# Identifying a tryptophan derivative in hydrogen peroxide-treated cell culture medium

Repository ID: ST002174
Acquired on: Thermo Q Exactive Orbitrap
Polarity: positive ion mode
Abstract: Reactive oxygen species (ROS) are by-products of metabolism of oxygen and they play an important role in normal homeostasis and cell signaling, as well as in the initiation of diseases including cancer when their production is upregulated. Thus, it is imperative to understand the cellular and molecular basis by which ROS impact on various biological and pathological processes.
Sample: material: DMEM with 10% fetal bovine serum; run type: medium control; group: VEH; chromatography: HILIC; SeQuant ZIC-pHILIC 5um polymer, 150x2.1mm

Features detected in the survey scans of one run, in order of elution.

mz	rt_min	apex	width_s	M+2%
250.017	14.59	4.3e4	12	-
366.908	14.59	3.9e4	19	-
104.088	14.61	2.7e5	8	-
260.000	14.61	1.2e5	34	-
218.974	14.61	8.9e4	28	-
712.951	14.61	2.8e4	13	-
104.126	14.64	1.8e5	6	-
482.964	14.64	3.7e4	16	-
144.950	14.64	3.1e4	94	-
117.102	14.64	3.0e4	32	-
104.088	14.66	3.6e5	7	-
252.976	14.66	1.4e5	19	-
367.970	14.66	6.3e4	16	-
597.958	14.66	3.7e4	16	-
481.902	14.66	3.5e4	15	-
465.925	14.66	3.4e4	16	-
310.008	14.66	3.4e4	11	-
625.006	14.66	3.3e4	27	-
104.089	14.68	2.6e5	5	-
235.912	14.68	8.4e4	49	-
257.931	14.68	6.8e4	14	-
106.111	14.68	5.4e4	20	-
104.088	14.70	3.3e5	6	-
212.151	14.70	8.7e4	18	-
74.109	14.70	5.3e4	25	-
276.964	14.70	4.2e4	23	-
145.013	14.72	3.0e4	36	-
254.938	14.72	2.7e4	70	-
142.938	14.74	3.4e5	43	-
239.138	14.74	1.1e5	337	-
262.887	14.74	1.1e5	16	-
188.115	14.74	6.6e4	12	-
183.964	14.74	5.2e4	16	-
184.028	14.76	3.5e4	21	-
313.107	14.79	2.4e5	27	4
233.914	14.79	1.0e5	51	-
205.154	14.79	9.7e4	13	-
224.978	14.79	6.1e4	148	-
308.090	14.79	4.7e4	27	-
184.027	14.79	3.3e4	19	-
116.107	14.79	3.0e4	20	-
104.088	14.81	3.4e5	7	-
262.896	14.83	3.2e4	102	-
104.088	14.85	2.7e5	8	-
212.038	14.85	8.0e4	28	-
106.050	14.85	5.6e4	26	-
178.133	14.85	5.1e4	50	-
311.100	14.85	4.4e4	30	-
120.066	14.88	2.8e5	36	-
153.077	14.88	1.8e5	37	-
110.072	14.88	9.8e4	109	-
124.041	14.88	7.2e4	19	-
148.060	14.88	6.7e4	34	-
240.956	14.88	5.7e4	244	-
104.127	14.92	7.3e4	6	-
151.070	14.95	3.7e4	40	-
260.196	14.97	7.6e4	18	-
89.071	14.97	3.4e4	34	-
361.074	14.97	2.7e4	21	-
131.118	14.99	3.0e5	18	-
203.006	14.99	7.0e4	198	-
118.079	14.99	4.6e4	83	-
218.984	15.06	6.6e4	202	-
198.943	15.06	6.4e4	99	-
135.131	15.08	2.9e4	17	-
133.125	15.08	2.8e4	19	-
399.144	15.11	3.0e4	101	-
223.944	15.20	2.8e4	244	-
265.111	15.22	1.4e5	37	-
124.041	15.24	5.7e4	10	-
122.071	15.29	3.9e4	39	-
164.920	15.31	9.2e4	244	-
308.081	15.41	4.8e4	12	-
309.085	15.43	1.8e5	14	-
333.073	15.43	1.1e5	14	-
306.075	15.43	8.7e4	12	-
307.078	15.43	4.6e4	14	-
92.071	15.43	3.3e4	53	-
331.066	15.45	3.1e4	14	-
212.039	15.50	4.7e4	24	-
142.948	15.52	1.4e5	195	-
189.134	15.52	8.4e4	61	-
365.678	15.52	4.4e4	18	-
145.014	15.73	2.6e4	64	-
124.041	15.78	8.0e4	21	-
606.033	15.80	4.1e4	15	-
311.100	15.80	3.1e4	17	-
601.077	15.85	1.3e5	14	-
408.018	15.85	4.2e4	12	-
308.090	15.85	3.5e4	17	-
600.074	15.85	3.3e4	15	-
598.067	15.85	3.3e4	14	-
250.050	15.87	1.0e5	133	-
599.071	15.87	3.6e4	15	-
135.067	15.92	3.5e5	6	-
185.076	15.92	1.5e5	6	-
212.038	15.92	5.3e4	22	-
132.077	15.92	5.0e4	6	-
206.055	15.92	4.0e4	8	-
213.159	15.92	3.9e4	8	-
